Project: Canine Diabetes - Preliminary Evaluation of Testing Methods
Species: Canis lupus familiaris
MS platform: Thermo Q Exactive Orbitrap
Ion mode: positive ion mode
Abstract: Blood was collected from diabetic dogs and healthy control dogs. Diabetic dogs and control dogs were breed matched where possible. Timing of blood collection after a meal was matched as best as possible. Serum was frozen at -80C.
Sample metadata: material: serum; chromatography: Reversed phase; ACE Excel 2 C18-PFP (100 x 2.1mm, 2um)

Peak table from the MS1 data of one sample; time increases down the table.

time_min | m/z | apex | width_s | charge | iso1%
8.57 | 83.5169 | 2.3e5 | 15 | - | -
8.58 | 79.0178 | 3.2e5 | 5 | - | -
8.58 | 313.1615 | 1.3e5 | 5 | - | -
8.60 | 401.2610 | 8.1e5 | 3 | 2 | 31
8.60 | 403.7386 | 2.1e5 | 3 | - | -
8.60 | 295.1143 | 1.2e5 | 3 | - | -
8.62 | 73.5316 | 1.4e5 | 17 | - | -
8.62 | 155.5045 | 8.8e4 | 61 | - | -
8.64 | 221.6086 | 1.1e5 | 3 | - | -
8.65 | 82.5371 | 4.5e5 | 32 | - | -
8.65 | 271.1145 | 4.3e5 | 3 | - | -
8.65 | 356.2632 | 1.3e5 | 8 | 1 | 17
8.65 | 361.2187 | 8.6e4 | 9 | - | -
8.66 | 82.0221 | 6.0e5 | 14 | - | -
8.66 | 423.2743 | 5.8e5 | 3 | 2 | 38
8.66 | 194.0807 | 3.7e5 | 3 | - | -
8.66 | 79.0178 | 3.1e5 | 5 | - | -
8.66 | 425.7519 | 2.0e5 | 3 | - | -
8.66 | 157.5439 | 1.9e5 | 3 | - | -
8.66 | 77.9985 | 1.2e5 | 5 | - | -
8.66 | 166.0861 | 1.0e5 | 4 | - | -
8.66 | 137.0308 | 9.6e4 | 3 | - | -
8.67 | 182.1284 | 1.5e5 | 2 | - | -
8.69 | 139.0517 | 7.6e5 | 3 | - | -
8.69 | 164.5583 | 2.2e5 | 3 | - | -
8.69 | 90.5067 | 2.0e5 | 7 | - | -
8.69 | 283.1145 | 1.8e5 | 3 | - | -
8.70 | 82.0221 | 5.6e5 | 5 | - | -
8.70 | 196.0963 | 2.3e5 | 3 | - | -
8.70 | 102.0049 | 1.9e5 | 6 | - | -
8.71 | 363.2367 | 6.2e5 | 4 | 1 | 19
8.71 | 221.6087 | 3.0e5 | 4 | 2 | 21
8.71 | 241.1042 | 1.6e5 | 3 | - | -
8.71 | 201.0958 | 1.2e5 | 4 | - | -
8.71 | 385.2187 | 1.1e5 | 5 | - | -
8.71 | 285.1303 | 9.0e4 | 5 | - | -
8.72 | 445.2874 | 4.7e5 | 3 | - | -
8.72 | 144.0385 | 3.3e5 | 5 | - | -
8.72 | 169.0858 | 2.3e5 | 6 | - | -
8.72 | 167.1063 | 7.8e4 | 6 | - | -
8.74 | 73.5316 | 1.2e5 | 8 | - | -
8.75 | 400.2897 | 1.8e5 | 8 | 1 | 20
8.75 | 341.1562 | 8.7e4 | 3 | - | -
8.76 | 89.0597 | 6.8e5 | 4 | - | -
8.76 | 208.1902 | 4.3e5 | 5 | 1 | 11
8.76 | 201.1383 | 3.4e5 | 3 | - | -
8.76 | 130.5620 | 3.3e5 | 3 | - | -
8.76 | 164.5518 | 3.2e5 | 3 | - | -
8.76 | 142.1225 | 3.0e5 | 5 | - | -
8.76 | 121.5567 | 2.7e5 | 4 | - | -
8.76 | 194.1747 | 2.4e5 | 5 | - | -
8.76 | 130.0861 | 2.3e5 | 5 | - | -
8.76 | 111.0803 | 1.9e5 | 5 | - | -
8.76 | 120.0807 | 1.5e5 | 3 | - | -
8.76 | 142.5717 | 1.4e5 | 5 | - | -
8.76 | 171.0053 | 1.4e5 | 303 | - | -
8.76 | 101.0961 | 1.3e5 | 5 | - | -
8.76 | 247.0845 | 1.3e5 | 4 | - | -
8.76 | 153.0908 | 1.1e5 | 13 | - | -
8.76 | 167.5571 | 9.2e4 | 9 | - | -
8.76 | 188.1276 | 9.2e4 | 5 | - | -
8.76 | 145.1221 | 8.5e4 | 5 | - | -
8.76 | 150.0560 | 8.0e4 | 3 | - | -
8.78 | 282.0100 | 3.8e5 | 4 | 1 | 17
8.78 | 467.3007 | 3.2e5 | 3 | - | -
8.78 | 316.2111 | 2.3e5 | 3 | - | -
8.78 | 166.0860 | 2.1e5 | 4 | - | -
8.78 | 323.0365 | 2.1e5 | 4 | 1 | 20
8.78 | 217.1331 | 1.2e5 | 4 | - | -
8.78 | 247.0005 | 8.7e4 | 5 | - | -
8.79 | 79.0178 | 3.0e5 | 7 | - | -
8.79 | 217.1215 | 1.0e5 | 3 | - | -
8.79 | 281.0585 | 8.3e4 | 3 | - | -
8.80 | 90.5068 | 2.1e5 | 7 | - | -
8.80 | 140.0542 | 1.6e5 | 18 | - | -
8.80 | 146.0598 | 1.3e5 | 3 | - | -
8.80 | 91.5045 | 8.0e4 | 14 | - | -
8.82 | 102.0071 | 2.9e5 | 30 | - | -
8.82 | 329.1563 | 2.5e5 | 4 | 1 | 19
8.83 | 83.5169 | 2.0e5 | 14 | - | -
8.83 | 77.9985 | 1.8e5 | 8 | - | -
8.83 | 313.1616 | 1.4e5 | 4 | - | -
8.83 | 183.1011 | 1.3e5 | 4 | - | -
8.83 | 197.1151 | 1.0e5 | 6 | - | -
8.84 | 444.3160 | 1.5e5 | 7 | 1 | 26
8.85 | 251.1249 | 1.9e5 | 5 | - | -
8.85 | 202.1434 | 1.7e5 | 3 | - | -
8.85 | 285.1303 | 1.3e5 | 5 | - | -
8.85 | 211.1323 | 1.1e5 | 5 | - | -
8.85 | 227.0907 | 1.0e5 | 3 | - | -
8.87 | 82.0221 | 5.5e5 | 8 | - | -
8.87 | 177.0493 | 4.1e5 | 3 | - | -
8.87 | 156.5362 | 3.1e5 | 3 | - | -
8.87 | 130.0649 | 2.5e5 | 3 | - | -
8.87 | 179.0633 | 1.9e5 | 5 | - | -
8.87 | 73.5316 | 1.4e5 | 7 | - | -
8.88 | 245.1377 | 3.5e5 | 3 | - | -
8.88 | 376.1415 | 3.4e5 | 3 | 1 | 20
8.88 | 285.0048 | 2.6e5 | 3 | - | -
8.88 | 95.0438 | 2.3e5 | 25 | - | -
8.88 | 171.5645 | 1.8e5 | 3 | - | -
8.88 | 137.0595 | 1.2e5 | 3 | - | -
8.89 | 79.0178 | 2.8e5 | 14 | - | -
8.89 | 238.1068 | 2.3e5 | 3 | - | -
8.90 | 217.1066 | 4.7e5 | 4 | 1 | 11
8.90 | 319.1103 | 3.0e5 | 3 | - | -
8.90 | 234.1330 | 1.4e5 | 4 | - | -
8.90 | 341.1562 | 1.0e5 | 6 | - | -
8.90 | 90.5496 | 8.5e4 | 18 | - | -
8.92 | 271.1147 | 4.5e5 | 3 | - | -
8.92 | 90.5066 | 2.1e5 | 8 | - | -
8.92 | 488.3420 | 1.0e5 | 8 | 1 | 25
8.92 | 90.5484 | 9.6e4 | 94 | - | -
8.92 | 169.0569 | 9.4e4 | 4 | - | -
8.92 | 150.1275 | 9.1e4 | 5 | - | -
8.92 | 220.0961 | 8.5e4 | 3 | - | -
8.93 | 253.1767 | 2.2e5 | 3 | - | -
8.93 | 165.0544 | 1.4e5 | 3 | - | -
8.93 | 82.0192 | 1.2e5 | 11 | - | -
8.93 | 195.1738 | 1.2e5 | 3 | - | -
8.93 | 213.1843 | 9.8e4 | 3 | - | -
8.94 | 102.5323 | 6.2e5 | 294 | - | -
8.94 | 309.2263 | 2.4e5 | 6 | 1 | 20
8.94 | 331.2082 | 2.4e5 | 5 | 1 | 16
8.94 | 365.1198 | 1.5e5 | 3 | - | -
8.94 | 326.2528 | 9.8e4 | 7 | - | -
8.96 | 129.1273 | 2.1e5 | 5 | - | -
8.96 | 285.1303 | 1.3e5 | 5 | - | -
8.97 | 82.0221 | 6.2e5 | 13 | - | -
8.97 | 153.0544 | 3.0e5 | 8 | 1 | 10
8.97 | 260.1850 | 2.3e5 | 3 | - | -
8.97 | 155.1064 | 2.1e5 | 4 | - | -
8.98 | 83.5169 | 2.1e5 | 8 | - | -
8.98 | 73.5317 | 1.2e5 | 5 | - | -
8.99 | 103.0314 | 4.4e5 | 227 | - | -
8.99 | 363.2368 | 2.6e5 | 5 | 1 | 19
8.99 | 77.9985 | 1.5e5 | 15 | - | -
8.99 | 201.0958 | 1.2e5 | 5 | - | -
8.99 | 202.1435 | 1.2e5 | 3 | - | -
9.01 | 139.0177 | 7.3e5 | 284 | - | -
9.01 | 130.5088 | 1.7e5 | 110 | - | -
9.01 | 222.1105 | 1.0e5 | 5 | - | -
9.01 | 532.3683 | 8.4e4 | 7 | 1 | 37
9.01 | 385.2190 | 8.3e4 | 5 | - | -
9.02 | 207.1587 | 5.3e5 | 4 | - | -
9.02 | 224.1851 | 2.8e5 | 3 | - | -
9.02 | 229.1408 | 2.6e5 | 4 | - | -
9.02 | 193.9732 | 1.8e5 | 112 | - | -
9.02 | 141.0907 | 1.5e5 | 67 | - | -
9.02 | 266.1380 | 1.2e5 | 5 | - | -
9.03 | 329.1565 | 2.4e5 | 4 | - | -
9.03 | 200.0702 | 2.2e5 | 4 | - | -
9.03 | 272.1850 | 1.5e5 | 3 | - | -
9.05 | 221.6088 | 3.4e5 | 5 | - | -
9.05 | 345.2264 | 3.3e5 | 5 | - | -
9.05 | 380.2637 | 2.1e5 | 5 | 1 | 19
9.05 | 327.2161 | 9.2e4 | 5 | - | -
9.06 | 133.0884 | 1.9e5 | 3 | - | -
9.06 | 186.0184 | 1.7e5 | 140 | - | -
9.06 | 73.5316 | 1.3e5 | 4 | - | -
9.06 | 255.9433 | 1.0e5 | 138 | - | -
9.06 | 177.1270 | 7.9e4 | 4 | - | -
9.06 | 134.0963 | 7.8e4 | 3 | - | -
9.07 | 202.1223 | 3.7e5 | 5 | 1 | 17
9.08 | 102.0072 | 2.9e5 | 25 | - | -
9.08 | 279.1571 | 8.6e4 | 7 | - | -
9.10 | 83.5169 | 2.3e5 | 8 | - | -
9.11 | 90.5068 | 2.1e5 | 8 | - | -
9.11 | 208.0963 | 1.3e5 | 3 | - | -
9.11 | 304.1568 | 8.0e4 | 5 | - | -
9.12 | 414.3052 | 1.2e5 | 8 | 1 | 27
9.12 | 90.5027 | 9.5e4 | 6 | - | -
9.12 | 277.1040 | 8.2e4 | 8 | - | -
9.15 | 233.0915 | 3.4e5 | 3 | - | -
9.15 | 329.1563 | 2.1e5 | 4 | - | -
9.16 | 269.1357 | 1.4e5 | 11 | - | -
9.16 | 183.1377 | 1.1e5 | 7 | - | -
9.16 | 223.1302 | 9.4e4 | 8 | - | -
9.17 | 177.1270 | 1.9e5 | 4 | - | -
9.17 | 188.0703 | 1.9e5 | 3 | - | -
9.17 | 91.5045 | 8.7e4 | 8 | - | -
9.19 | 199.1302 | 2.0e5 | 4 | - | -
9.19 | 184.0571 | 1.9e5 | 2 | - | -
9.19 | 177.1480 | 1.6e5 | 3 | - | -
9.19 | 167.0697 | 1.4e5 | 4 | - | -
9.19 | 458.3315 | 1.2e5 | 8 | - | -
9.20 | 202.1433 | 7.3e5 | 3 | - | -
9.20 | 82.5371 | 3.9e5 | 9 | - | -
9.20 | 79.0178 | 2.6e5 | 20 | - | -
9.20 | 130.0650 | 1.7e5 | 5 | - | -
9.20 | 186.1486 | 1.1e5 | 13 | - | -
9.20 | 227.1271 | 8.9e4 | 5 | - | -
9.20 | 281.1719 | 8.0e4 | 8 | - | -
9.21 | 189.1117 | 6.9e5 | 3 | - | -
9.21 | 175.5726 | 5.7e5 | 3 | 2 | 18
9.21 | 143.5514 | 2.2e5 | 2 | - | -
9.21 | 125.0960 | 2.1e5 | 4 | - | -
9.21 | 268.0849 | 2.0e5 | 4 | - | -
9.21 | 134.5460 | 1.7e5 | 2 | - | -
9.21 | 209.1163 | 1.3e5 | 3 | - | -
9.21 | 143.1064 | 1.3e5 | 20 | - | -
9.21 | 219.1374 | 9.8e4 | 3 | - | -
9.23 | 375.1152 | 1.8e5 | 4 | - | -
9.23 | 242.0475 | 1.2e5 | 5 | - | -
9.24 | 163.5439 | 5.6e5 | 5 | 2 | 17
9.24 | 208.1304 | 1.5e5 | 13 | - | -
9.24 | 73.5316 | 1.5e5 | 12 | - | -
9.24 | 502.3578 | 1.3e5 | 8 | 1 | 29
9.24 | 152.0359 | 9.0e4 | 4 | - | -
9.25 | 234.1152 | 1.9e5 | 3 | - | -
9.25 | 188.1276 | 1.8e5 | 4 | - | -
9.25 | 106.0287 | 1.8e5 | 222 | - | -
9.26 | 83.5168 | 2.1e5 | 7 | - | -
9.26 | 91.5044 | 8.8e4 | 4 | - | -
9.28 | 148.0754 | 2.5e5 | 2 | - | -
9.28 | 274.1642 | 1.4e5 | 4 | - | -
9.28 | 147.0619 | 1.1e5 | 3 | - | -
9.29 | 82.5371 | 3.8e5 | 3 | - | -
9.29 | 279.1196 | 2.5e5 | 8 | 1 | 13
9.30 | 90.5068 | 2.1e5 | 19 | - | -
9.30 | 546.3836 | 1.0e5 | 8 | - | -
9.30 | 91.5045 | 9.1e4 | 5 | - | -
9.30 | 256.1688 | 8.8e4 | 3 | - | -
9.31 | 185.0230 | 3.3e5 | 275 | - | -
9.31 | 83.5168 | 2.2e5 | 3 | - | -
9.31 | 205.0596 | 1.3e5 | 3 | - | -
9.31 | 155.0466 | 9.6e4 | 3 | - | -
9.31 | 89.0080 | 8.4e4 | 25 | - | -
9.33 | 202.1433 | 1.1e5 | 3 | - | -
9.34 | 208.1539 | 9.2e5 | 5 | 1 | 9
9.34 | 131.1065 | 5.6e5 | 8 | 1 | 6
9.34 | 156.0672 | 2.5e5 | 5 | 2 | 12
9.34 | 236.1849 | 2.1e5 | 5 | - | -
9.34 | 73.0648 | 2.0e5 | 8 | - | -
9.34 | 222.1693 | 1.1e5 | 5 | - | -
9.35 | 170.5534 | 8.5e5 | 3 | 2 | 17
9.35 | 220.1359 | 6.3e5 | 3 | - | -
9.35 | 208.0389 | 5.6e5 | 306 | - | -
9.35 | 178.0894 | 2.0e5 | 3 | - | -
9.35 | 130.0496 | 1.9e5 | 4 | - | -
9.35 | 203.1094 | 1.2e5 | 2 | - | -
9.35 | 132.0840 | 1.1e5 | 3 | - | -
9.35 | 150.0402 | 9.8e4 | 3 | - | -
9.37 | 82.5371 | 3.5e5 | 8 | - | -
9.37 | 201.1118 | 9.9e4 | 5 | - | -
9.38 | 92.5223 | 4.3e5 | 49 | - | -
9.38 | 97.0760 | 1.5e5 | 71 | - | -
9.39 | 95.0438 | 2.8e5 | 18 | - | -
9.39 | 251.1612 | 2.2e5 | 3 | - | -
9.39 | 251.1248 | 1.9e5 | 7 | - | -
9.39 | 211.1688 | 1.1e5 | 3 | - | -
9.39 | 321.0208 | 9.6e4 | 5 | - | -
9.42 | 516.2984 | 3.5e5 | 4 | 1 | 32
9.42 | 77.9985 | 1.6e5 | 24 | - | -
9.42 | 90.0086 | 9.5e4 | 61 | - | -
9.42 | 151.1114 | 8.2e4 | 5 | - | -
9.43 | 267.1197 | 2.5e5 | 3 | - | -
9.43 | 262.1641 | 8.2e4 | 5 | - | -
9.44 | 216.1590 | 3.1e5 | 3 | - | -
9.44 | 384.2946 | 1.8e5 | 5 | 1 | 25
9.44 | 367.2683 | 1.2e5 | 5 | - | -
9.46 | 345.2264 | 4.0e5 | 3 | - | -
9.46 | 389.2502 | 1.4e5 | 6 | 1 | 23
9.46 | 82.0191 | 1.1e5 | 15 | - | -
9.46 | 155.0594 | 1.1e5 | 7 | - | -
9.47 | 239.1247 | 2.8e5 | 5 | 1 | 13
9.47 | 212.6035 | 1.8e5 | 6 | - | -
9.47 | 73.5316 | 1.4e5 | 17 | - | -
9.47 | 367.2083 | 9.1e4 | 5 | - | -
9.47 | 214.1221 | 7.9e4 | 4 | - | -
9.49 | 327.2156 | 2.5e5 | 4 | 1 | 23
9.49 | 175.0568 | 9.3e4 | 4 | - | -
9.51 | 82.0220 | 6.2e5 | 5 | - | -
9.51 | 111.5367 | 5.0e5 | 218 | - | -
9.51 | 83.5169 | 2.0e5 | 12 | - | -
9.51 | 369.1652 | 1.2e5 | 3 | - | -
9.51 | 88.5090 | 1.1e5 | 28 | - | -
9.52 | 91.5045 | 1.0e5 | 15 | - | -
9.52 | 130.1588 | 8.2e4 | 4 | - | -
9.53 | 79.0178 | 2.4e5 | 11 | - | -
9.53 | 249.1090 | 7.8e4 | 6 | - | -
9.54 | 82.5371 | 4.0e5 | 8 | - | -
9.54 | 218.2110 | 3.5e5 | 3 | - | -
9.54 | 194.0808 | 2.7e5 | 3 | - | -
9.56 | 273.1379 | 9.1e4 | 4 | - | -
9.57 | 227.1273 | 1.3e5 | 6 | - | -
9.57 | 161.0593 | 1.2e5 | 5 | - | -
9.57 | 201.1118 | 9.6e4 | 4 | - | -
9.58 | 103.0365 | 2.2e5 | 200 | - | -
9.58 | 83.5169 | 2.2e5 | 8 | - | -
9.58 | 183.1011 | 1.3e5 | 4 | - | -
9.58 | 516.3734 | 8.4e4 | 7 | 1 | 26
9.61 | 102.0610 | 3.1e5 | 92 | - | -
9.62 | 91.5044 | 9.4e4 | 5 | - | -
9.62 | 146.4993 | 9.2e4 | 45 | - | -
9.63 | 109.0416 | 2.3e5 | 223 | - | -
9.63 | 345.2263 | 2.0e5 | 3 | 1 | 22
9.63 | 88.5090 | 1.2e5 | 16 | - | -
9.63 | 214.1223 | 1.0e5 | 5 | - | -
9.65 | 161.0958 | 1.1e5 | 4 | - | -
9.66 | 286.2006 | 4.2e5 | 3 | 1 | 16
9.66 | 90.5028 | 8.2e4 | 8 | - | -
9.67 | 77.9985 | 1.5e5 | 12 | - | -
9.67 | 161.0592 | 9.5e4 | 3 | - | -
9.67 | 167.5751 | 9.4e4 | 16 | - | -
9.67 | 89.0080 | 8.0e4 | 18 | - | -
9.68 | 82.0221 | 6.2e5 | 10 | - | -
9.68 | 295.1510 | 3.6e5 | 3 | 1 | 14
9.68 | 374.2525 | 8.8e4 | 4 | - | -
9.68 | 130.5216 | 7.9e4 | 52 | - | -
9.69 | 233.1742 | 3.1e5 | 4 | 1 | 17
9.69 | 255.1564 | 2.4e5 | 4 | - | -
9.69 | 325.1612 | 1.0e5 | 5 | - | -
9.71 | 160.0754 | 3.7e5 | 3 | - | -
9.71 | 253.1408 | 1.1e5 | 6 | - | -
9.72 | 146.0598 | 4.9e5 | 3 | - | -
9.72 | 147.0620 | 3.4e5 | 17 | - | -
9.73 | 73.5316 | 1.5e5 | 6 | - | -
9.75 | 135.0802 | 2.5e5 | 3 | - | -
9.75 | 141.1272 | 1.7e5 | 11 | - | -
9.76 | 149.0594 | 2.1e5 | 3 | - | -
9.76 | 211.0958 | 2.0e5 | 4 | - | -
9.77 | 79.0178 | 2.3e5 | 26 | - | -
9.77 | 99.0138 | 2.2e5 | 60 | - | -
9.79 | 82.0221 | 5.7e5 | 8 | - | -
9.79 | 89.0080 | 1.1e5 | 8 | - | -
9.80 | 286.2005 | 5.5e5 | 3 | 1 | 17
9.80 | 91.5045 | 1.3e5 | 9 | - | -
9.81 | 83.5168 | 2.1e5 | 5 | - | -
9.81 | 295.1510 | 1.8e5 | 4 | - | -
9.83 | 109.1013 | 1.0e5 | 11 | - | -
9.83 | 173.1168 | 8.6e4 | 5 | - | -
9.84 | 90.5068 | 3.4e5 | 24 | - | -
9.84 | 104.5319 | 1.4e5 | 217 | - | -
9.85 | 162.0672 | 3.2e5 | 4 | - | -
9.85 | 203.1273 | 1.7e5 | 3 | - | -
9.85 | 130.0650 | 1.5e5 | 4 | - | -
9.85 | 498.2876 | 9.0e4 | 4 | - | -
9.86 | 193.0855 | 2.3e5 | 3 | - | -
9.86 | 171.1376 | 1.4e5 | 4 | - | -
9.87 | 216.1589 | 4.5e5 | 4 | - | -
9.87 | 82.5371 | 3.2e5 | 7 | - | -
9.87 | 363.2157 | 3.1e5 | 3 | - | -
9.87 | 73.5316 | 1.4e5 | 15 | - | -
9.89 | 102.1414 | 8.0e4 | 5 | - | -
9.90 | 185.0805 | 3.4e5 | 3 | - | -
9.90 | 231.0759 | 1.6e5 | 3 | - | -
9.90 | 91.5044 | 1.4e5 | 5 | - | -
9.90 | 77.9985 | 1.3e5 | 17 | - | -
9.91 | 442.3366 | 2.2e5 | 6 | 1 | 24
9.91 | 227.1273 | 1.2e5 | 3 | - | -
9.91 | 447.2920 | 9.4e4 | 5 | - | -
9.93 | 223.1687 | 4.1e5 | 5 | 1 | 13
9.93 | 327.2158 | 2.6e5 | 3 | - | -
9.93 | 263.1611 | 1.2e5 | 5 | - | -
9.93 | 205.1584 | 1.2e5 | 5 | - | -
9.93 | 367.2082 | 9.6e4 | 6 | - | -
9.94 | 222.1459 | 3.3e5 | 9 | 1 | 12
9.94 | 83.5168 | 2.1e5 | 12 | - | -
9.94 | 191.1038 | 1.1e5 | 13 | - | -
9.94 | 152.0162 | 9.5e4 | 6 | - | -
9.97 | 295.1510 | 1.3e5 | 3 | - | -
9.98 | 216.1589 | 1.0e6 | 3 | - | -
9.98 | 132.1017 | 1.8e5 | 4 | - | -
9.99 | 480.2770 | 7.6e5 | 4 | 1 | 30
9.99 | 172.0572 | 6.5e5 | 4 | - | -
9.99 | 200.1641 | 4.5e5 | 9 | 1 | 12
9.99 | 273.0749 | 4.4e5 | 2 | - | -
9.99 | 538.2800 | 4.4e5 | 4 | 1 | 27
9.99 | 554.2448 | 3.9e5 | 5 | 1 | 31
9.99 | 462.2659 | 3.8e5 | 4 | 1 | 29
9.99 | 201.5701 | 2.9e5 | 4 | - | -
9.99 | 346.0701 | 2.6e5 | 3 | - | -
9.99 | 175.5354 | 2.2e5 | 4 | - | -
9.99 | 152.5604 | 2.1e5 | 3 | - | -
9.99 | 182.5438 | 1.5e5 | 3 | - | -
9.99 | 140.0360 | 1.4e5 | 3 | - | -
9.99 | 279.1565 | 1.2e5 | 4 | - | -
9.99 | 118.0651 | 9.8e4 | 2 | - | -
9.99 | 570.2173 | 8.7e4 | 3 | - | -
9.99 | 98.0964 | 7.9e4 | 3 | - | -
10.01 | 123.0440 | 9.9e5 | 4 | - | -
10.01 | 194.0520 | 7.8e5 | 4 | 2 | 13
10.01 | 224.1276 | 5.5e5 | 3 | - | -
10.01 | 230.1746 | 5.4e5 | 3 | - | -
10.01 | 119.0490 | 4.8e5 | 3 | - | -
10.01 | 147.0438 | 4.1e5 | 3 | - | -
10.01 | 159.5302 | 3.9e5 | 4 | - | -
10.01 | 252.1564 | 3.9e5 | 3 | - | -
10.01 | 212.1640 | 2.7e5 | 2 | - | -
10.01 | 107.0485 | 2.1e5 | 4 | - | -
10.01 | 402.1327 | 2.0e5 | 4 | - | -
10.01 | 366.0850 | 2.0e5 | 4 | - | -
10.01 | 305.0433 | 1.9e5 | 3 | - | -
10.01 | 164.0683 | 1.7e5 | 4 | - | -
10.01 | 326.0963 | 1.6e5 | 3 | - | -
10.01 | 361.1062 | 1.5e5 | 4 | - | -
10.01 | 277.0263 | 1.5e5 | 3 | - | -
10.01 | 221.0917 | 1.4e5 | 5 | - | -
10.01 | 131.0308 | 1.3e5 | 4 | - | -
